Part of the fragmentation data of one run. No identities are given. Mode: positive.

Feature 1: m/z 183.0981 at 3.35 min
* '83.0876' '168'
* '85.0633' '199'
* '95.0802' '161'
* '97.0653' '211'
* '100.0824' '155'
* '107.0834' '211'
* '109.0798' '105'
* '120.0891' '174'
* '125.0986' '211'
* '129.0382' '155'
* '131.0867' '143'
* '137.1449' '161'
* '143.1040' '118'
* '155.0897' '205'
* '155.1368' '112'
* '156.1381' '248'
* '158.0325' '112'
* '160.0567' '192'
* '161.0965' '105'
* '165.0882' '168'
* '167.1039' '174'
* '183.0995' '999'

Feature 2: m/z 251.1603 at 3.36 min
* '105.0737' '63'
* '109.0650' '73'
* '119.0697' '57'
* '125.0894' '70'
* '133.0983' '65'
* '141.0930' '73'
* '145.1095' '78'
* '151.0757' '89'
* '156.0681' '73'
* '175.1082' '63'
* '181.1199' '76'
* '189.1235' '70'
* '205.1561' '76'
* '210.9440' '63'
* '217.1139' '60'
* '223.0884' '73'
* '229.0860' '68'
* '231.0252' '78'
* '233.1185' '57'
* '241.1128' '55'
* '249.1381' '57'
* '251.1601' '999'

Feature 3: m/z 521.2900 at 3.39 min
* '84.0781' '156'
* '139.0806' '139'
* '158.0802' '148'
* '211.1732' '126'
* '223.0771' '161'
* '226.0816' '243'
* '227.1317' '126'
* '249.1419' '174'
* '267.1523' '148'
* '283.1555' '130'
* '297.1281' '148'
* '321.1935' '161'
* '348.1328' '148'
* '359.2107' '135'
* '361.2328' '152'
* '374.1780' '139'
* '423.1752' '130'
* '447.6613' '148'
* '466.2854' '169'
* '503.2907' '165'
* '519.2986' '269'
* '521.2936' '999'

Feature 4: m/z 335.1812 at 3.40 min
* '86.0969' '235'
* '109.0321' '261'
* '125.0542' '295'
* '143.0656' '243'
* '159.0658' '252'
* '169.0949' '235'
* '171.0870' '408'
* '175.1140' '261'
* '176.0535' '235'
* '179.1266' '330'
* '191.1534' '287'
* '194.0859' '278'
* '197.1134' '243'
* '198.0904' '243'
* '224.0627' '356'
* '231.1712' '295'
* '235.0906' '278'
* '258.1299' '243'
* '277.1038' '391'
* '333.1092' '365'
* '333.1797' '295'
* '335.1805' '999'

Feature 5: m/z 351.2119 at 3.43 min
* '104.0760' '56'
* '105.0698' '51'
* '119.0916' '56'
* '159.1132' '58'
* '167.1064' '54'
* '183.1223' '58'
* '222.1852' '51'
* '223.0469' '59'
* '235.0946' '112'
* '241.1037' '59'
* '251.1233' '68'
* '257.1672' '53'
* '304.2029' '61'
* '307.1589' '53'
* '331.0828' '71'
* '333.1442' '79'
* '333.2085' '66'
* '335.1865' '81'
* '341.6709' '54'
* '349.1618' '63'
* '349.2000' '127'
* '351.2105' '999'

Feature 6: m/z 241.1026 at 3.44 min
* '87.0584' '92'
* '97.1005' '165'
* '111.0729' '107'
* '139.1108' '131'
* '140.0708' '136'
* '163.1527' '97'
* '177.0957' '126'
* '177.1222' '116'
* '179.1662' '136'
* '180.1058' '112'
* '181.1174' '136'
* '183.1412' '92'
* '192.1152' '121'
* '197.1633' '121'
* '208.1077' '97'
* '210.0802' '131'
* '219.1176' '131'
* '223.1005' '165'
* '223.1243' '121'
* '225.1389' '116'
* '236.9963' '121'
* '241.1062' '999'

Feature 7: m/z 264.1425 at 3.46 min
* '113.0590' '999'
* '114.0627' '160'
* '115.0688' '103'
* '121.1082' '131'
* '122.1118' '164'
* '135.0401' '113'
* '139.0334' '169'
* '151.1861' '150'
* '167.0705' '117'
* '173.0931' '131'
* '176.1061' '113'
* '185.0923' '108'
* '203.1475' '127'
* '204.0995' '117'
* '219.1030' '122'
* '238.0738' '113'
* '245.1156' '113'
* '245.1375' '108'
* '247.0838' '113'
* '247.1246' '136'
* '254.0757' '281'
* '264.1409' '122'

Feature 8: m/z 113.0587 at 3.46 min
* '113.0598' '999'

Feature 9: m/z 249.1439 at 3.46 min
* '84.0798' '89'
* '113.0583' '149'
* '113.0991' '72'
* '114.0637' '69'
* '115.0666' '83'
* '116.9477' '75'
* '123.0732' '119'
* '129.0608' '55'
* '163.0562' '66'
* '171.0737' '53'
* '173.0983' '89'
* '175.0995' '69'
* '181.0666' '86'
* '189.0965' '72'
* '191.0954' '61'
* '196.0800' '50'
* '204.0768' '83'
* '231.0437' '55'
* '231.1134' '83'
* '233.1706' '102'
* '245.8114' '61'
* '249.1439' '999'

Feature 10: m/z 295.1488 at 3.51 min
* '125.0630' '187'
* '129.0948' '219'
* '151.1128' '289'
* '169.0974' '258'
* '173.0566' '203'
* '183.1360' '234'
* '188.0301' '281'
* '200.0797' '219'
* '204.1338' '226'
* '216.1448' '226'
* '236.1390' '226'
* '241.0608' '219'
* '249.1481' '195'
* '252.1180' '281'
* '261.1364' '242'
* '261.1864' '203'
* '276.1134' '203'
* '276.1630' '265'
* '277.1783' '343'
* '278.1855' '367'
* '293.1524' '281'
* '295.1527' '999'

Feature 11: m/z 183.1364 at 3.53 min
* '99.0471' '134'
* '100.0804' '138'
* '105.0699' '121'
* '109.0632' '130'
* '109.0985' '117'
* '114.0606' '100'
* '123.1130' '130'
* '124.9761' '100'
* '125.0874' '105'
* '127.0660' '113'
* '141.0933' '130'
* '141.9604' '100'
* '146.9942' '134'
* '147.1222' '150'
* '156.1361' '201'
* '156.1704' '105'
* '165.0867' '188'
* '165.1304' '125'
* '167.1015' '171'
* '170.0776' '138'
* '171.0399' '117'
* '183.1353' '999'

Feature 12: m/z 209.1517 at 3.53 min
* '95.0491' '265'
* '99.0432' '346'
* '100.0465' '265'
* '105.0301' '275'
* '105.0678' '245'
* '121.0644' '194'
* '121.1061' '245'
* '122.0679' '245'
* '134.1091' '296'
* '139.1086' '245'
* '149.0595' '408'
* '149.1366' '184'
* '153.0923' '500'
* '163.0741' '296'
* '165.1328' '265'
* '167.1426' '306'
* '182.0596' '479'
* '183.1333' '204'
* '191.0954' '224'
* '191.1444' '285'
* '207.0491' '224'
* '209.1510' '999'

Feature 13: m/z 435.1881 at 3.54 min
* '97.1045' '550'
* '109.0673' '492'
* '121.0360' '854'
* '121.0973' '492'
* '181.0506' '521'
* '207.0835' '478'
* '221.0678' '507'
* '223.1215' '478'
* '233.0743' '840'
* '239.0889' '521'
* '245.1390' '738'
* '249.1440' '695'
* '254.1298' '565'
* '349.1327' '478'
* '373.1844' '521'
* '406.7538' '507'
* '415.1549' '521'
* '417.1850' '565'
* '417.2577' '796'
* '418.2282' '651'
* '433.1841' '999'
* '433.2184' '898'

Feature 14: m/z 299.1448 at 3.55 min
* '95.0505' '99'
* '97.0652' '99'
* '99.0312' '106'
* '99.0450' '112'
* '100.0464' '96'
* '101.0589' '102'
* '106.0437' '115'
* '132.0895' '86'
* '133.1030' '102'
* '148.1262' '86'
* '153.0931' '96'
* '168.1068' '90'
* '200.7983' '83'
* '209.1461' '102'
* '212.0940' '122'
* '217.0883' '93'
* '235.2673' '118'
* '247.0805' '102'
* '252.1524' '96'
* '258.1973' '86'
* '265.1840' '86'
* '299.1441' '999'

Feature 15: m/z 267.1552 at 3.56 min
* '91.0555' '188'
* '99.0827' '200'
* '101.0569' '170'
* '127.0775' '176'
* '135.0747' '206'
* '149.1327' '170'
* '165.1249' '182'
* '183.0991' '200'
* '189.1237' '188'
* '193.1212' '206'
* '200.0850' '176'
* '205.1705' '182'
* '217.1264' '285'
* '219.0940' '176'
* '221.1120' '188'
* '222.1110' '176'
* '224.0981' '200'
* '233.1529' '176'
* '244.0690' '206'
* '249.1416' '285'
* '265.0575' '176'
* '267.1555' '999'

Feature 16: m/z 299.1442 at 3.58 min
* '76.0391' '225'
* '95.0879' '154'
* '97.0652' '143'
* '99.0609' '149'
* '113.0948' '159'
* '125.0383' '133'
* '140.1486' '133'
* '145.0976' '149'
* '155.1144' '143'
* '165.0892' '159'
* '176.0954' '164'
* '183.1385' '154'
* '186.0661' '159'
* '207.1006' '164'
* '230.0579' '195'
* '245.1464' '169'
* '250.1358' '164'
* '253.0989' '164'
* '265.1019' '174'
* '281.1324' '200'
* '282.1718' '164'
* '299.1457' '999'

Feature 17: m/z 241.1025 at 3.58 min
* '85.0651' '111'
* '91.0574' '108'
* '105.0657' '96'
* '113.0610' '96'
* '125.0784' '100'
* '127.0775' '85'
* '141.0908' '85'
* '143.1039' '88'
* '152.9838' '81'
* '153.1809' '73'
* '166.1219' '92'
* '193.1213' '108'
* '195.0912' '115'
* '199.0891' '96'
* '203.0964' '88'
* '207.1464' '96'
* '214.0941' '88'
* '215.0480' '96'
* '222.1081' '92'
* '223.1657' '77'
* '225.1449' '92'
* '241.1040' '999'

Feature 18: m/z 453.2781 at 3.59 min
* '97.0279' '150'
* '107.0489' '160'
* '107.0881' '117'
* '109.0652' '135'
* '125.0606' '142'
* '150.0618' '139'
* '171.1016' '120'
* '183.0658' '131'
* '203.1333' '124'
* '219.0911' '128'
* '242.1149' '179'
* '263.0900' '135'
* '295.1912' '124'
* '307.0857' '120'
* '337.1652' '157'
* '360.8916' '135'
* '387.1387' '120'
* '435.2720' '135'
* '447.7195' '128'
* '451.1456' '150'
* '451.2637' '828'
* '453.2808' '999'

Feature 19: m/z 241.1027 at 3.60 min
* '81.0724' '146'
* '95.0511' '146'
* '99.0809' '103'
* '123.1131' '159'
* '125.0964' '125'
* '127.0709' '142'
* '140.9834' '146'
* '152.0592' '116'
* '156.0610' '138'
* '163.1071' '112'
* '165.0945' '116'
* '167.0372' '108'
* '167.1067' '142'
* '181.0614' '211'
* '183.0983' '146'
* '195.1026' '116'
* '199.0697' '116'
* '206.1619' '103'
* '221.1152' '108'
* '223.1187' '103'
* '225.1490' '155'
* '241.1036' '999'

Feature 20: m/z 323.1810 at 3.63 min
* '113.0585' '186'
* '114.0924' '186'
* '119.0851' '159'
* '128.0672' '181'
* '133.1077' '165'
* '151.0783' '191'
* '163.0434' '250'
* '177.0946' '197'
* '187.0998' '159'
* '189.1353' '149'
* '225.1218' '181'
* '225.1487' '175'
* '263.0706' '149'
* '264.1602' '154'
* '289.1783' '191'
* '291.1540' '181'
* '298.1411' '181'
* '305.1505' '276'
* '307.1791' '149'
* '321.1870' '330'
* '321.2571' '181'
* '323.1795' '999'

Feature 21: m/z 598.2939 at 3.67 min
* '113.0293' '65'
* '149.0960' '67'
* '152.0198' '56'
* '167.0571' '61'
* '183.0982' '67'
* '184.0730' '999'
* '185.0777' '128'
* '225.1249' '58'
* '241.1108' '69'
* '251.0596' '56'
* '281.1860' '58'
* '289.1764' '67'
* '317.0982' '56'
* '319.2010' '58'
* '353.1554' '81'
* '355.1680' '61'
* '369.2323' '65'
* '374.2391' '61'
* '391.2079' '90'
* '414.1775' '56'
* '440.7479' '61'
* '598.2981' '784'

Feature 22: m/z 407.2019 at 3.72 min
* '121.0379' '167'
* '137.0607' '153'
* '143.1085' '167'
* '147.0784' '162'
* '173.0954' '143'
* '194.1214' '172'
* '195.0965' '153'
* '203.0819' '148'
* '237.1708' '148'
* '243.1114' '192'
* '251.1233' '350'
* '252.1237' '153'
* '266.1510' '153'
* '273.1819' '167'
* '294.1482' '172'
* '353.2148' '172'
* '389.1841' '212'
* '389.2307' '182'
* '397.7861' '157'
* '398.6842' '167'
* '405.1863' '172'
* '407.2005' '999'

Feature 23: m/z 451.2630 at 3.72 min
* '125.0671' '169'
* '125.0983' '106'
* '127.0743' '155'
* '133.0937' '145'
* '237.1862' '113'
* '239.0854' '113'
* '239.1316' '138'
* '245.1441' '152'
* '255.1016' '113'
* '275.1505' '120'
* '294.1414' '131'
* '319.1542' '113'
* '353.1922' '169'
* '399.2212' '117'
* '428.1948' '117'
* '431.2286' '138'
* '431.2745' '162'
* '433.2470' '141'
* '434.2532' '155'
* '449.2062' '169'
* '449.2506' '473'
* '451.2659' '999'

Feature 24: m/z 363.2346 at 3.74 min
* '85.0741' '430'
* '99.0765' '476'
* '119.0892' '430'
* '125.0707' '383'
* '125.0954' '999'
* '144.1083' '395'
* '151.0804' '383'
* '160.1293' '383'
* '167.0698' '395'
* '173.1162' '360'
* '183.0977' '627'
* '187.1076' '349'
* '191.1367' '360'
* '214.0383' '372'
* '218.1480' '383'
* '237.0234' '407'
* '274.2129' '383'
* '293.2128' '604'
* '318.2011' '360'
* '328.2256' '546'
* '343.1738' '383'
* '361.1643' '651'

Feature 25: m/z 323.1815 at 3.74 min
* '85.0630' '211'
* '97.0650' '192'
* '101.0607' '192'
* '110.0697' '199'
* '135.0767' '192'
* '140.1129' '166'
* '171.1149' '205'
* '181.0501' '199'
* '182.1074' '192'
* '185.0863' '224'
* '187.1512' '199'
* '194.0879' '173'
* '203.1385' '173'
* '204.1075' '192'
* '247.0800' '173'
* '249.1849' '192'
* '271.1743' '186'
* '289.1706' '166'
* '306.2146' '173'
* '321.1600' '295'
* '321.1870' '205'
* '323.1809' '999'

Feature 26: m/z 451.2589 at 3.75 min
* '85.0649' '87'
* '141.1047' '96'
* '184.0718' '96'
* '189.1132' '98'
* '217.1407' '104'
* '227.1259' '129'
* '229.1219' '104'
* '237.1053' '144'
* '245.1429' '98'
* '271.1284' '101'
* '277.0994' '90'
* '342.1895' '121'
* '366.1534' '90'
* '377.2065' '113'
* '378.2167' '115'
* '405.2253' '121'
* '413.2132' '138'
* '414.2273' '124'
* '431.2190' '191'
* '433.2524' '160'
* '449.2505' '346'
* '451.2633' '999'

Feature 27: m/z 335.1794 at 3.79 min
* '109.0610' '146'
* '124.1114' '185'
* '162.0607' '157'
* '165.0175' '157'
* '201.0382' '163'
* '213.0143' '163'
* '222.0784' '163'
* '239.1421' '140'
* '255.0891' '140'
* '269.0996' '196'
* '273.1808' '185'
* '275.1277' '146'
* '275.1607' '152'
* '277.1795' '152'
* '281.1724' '157'
* '283.1695' '174'
* '291.1633' '146'
* '303.1233' '163'
* '317.2175' '157'
* '320.1550' '174'
* '331.0501' '191'
* '335.1823' '999'

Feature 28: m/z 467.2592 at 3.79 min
* '119.0837' '308'
* '137.0935' '285'
* '156.0748' '285'
* '181.1335' '278'
* '217.1382' '285'
* '223.1272' '315'
* '227.1202' '263'
* '241.1377' '293'
* '245.1353' '263'
* '253.1431' '263'
* '267.1561' '270'
* '273.0901' '293'
* '281.1390' '255'
* '351.1782' '443'
* '365.1863' '300'
* '399.1778' '436'
* '411.2117' '255'
* '431.2667' '270'
* '449.2518' '270'
* '465.1961' '300'
* '465.2570' '954'
* '467.2634' '999'

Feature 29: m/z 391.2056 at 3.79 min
* '95.0859' '130'
* '97.0926' '156'
* '109.0651' '135'
* '127.0752' '195'
* '127.1021' '143'
* '135.0816' '148'
* '162.0988' '165'
* '193.1572' '156'
* '211.1495' '135'
* '215.1443' '135'
* '251.1199' '135'
* '300.1008' '135'
* '319.1865' '139'
* '320.6862' '143'
* '320.9930' '139'
* '355.2390' '161'
* '375.2215' '135'
* '376.2525' '135'
* '384.0843' '135'
* '384.1897' '178'
* '389.2495' '139'
* '391.2036' '999'

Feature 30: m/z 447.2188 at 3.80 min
* '125.0984' '405'
* '139.0755' '305'
* '167.1167' '305'
* '188.1527' '281'
* '189.0853' '322'
* '189.1151' '272'
* '205.1021' '289'
* '209.0769' '413'
* '227.1293' '479'
* '241.1084' '272'
* '245.1387' '339'
* '246.1173' '272'
* '283.1600' '314'
* '333.2441' '305'
* '411.2019' '396'
* '411.2697' '421'
* '413.2107' '413'
* '429.2141' '999'
* '429.2549' '396'
* '431.2302' '305'
* '439.2604' '347'
* '440.1833' '289'

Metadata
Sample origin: Homo sapiens
MS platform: maXis
Study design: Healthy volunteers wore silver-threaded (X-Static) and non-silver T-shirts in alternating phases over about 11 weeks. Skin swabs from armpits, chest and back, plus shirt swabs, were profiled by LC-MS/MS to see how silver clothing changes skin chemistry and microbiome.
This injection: clinical group: healthy; material: skin swab, upper back; time: Week 3; method: reverse phase C18, positive ESI, Maxis Impact II
Data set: Lululemon clothes study
Keywords: clothes, beauty
Repository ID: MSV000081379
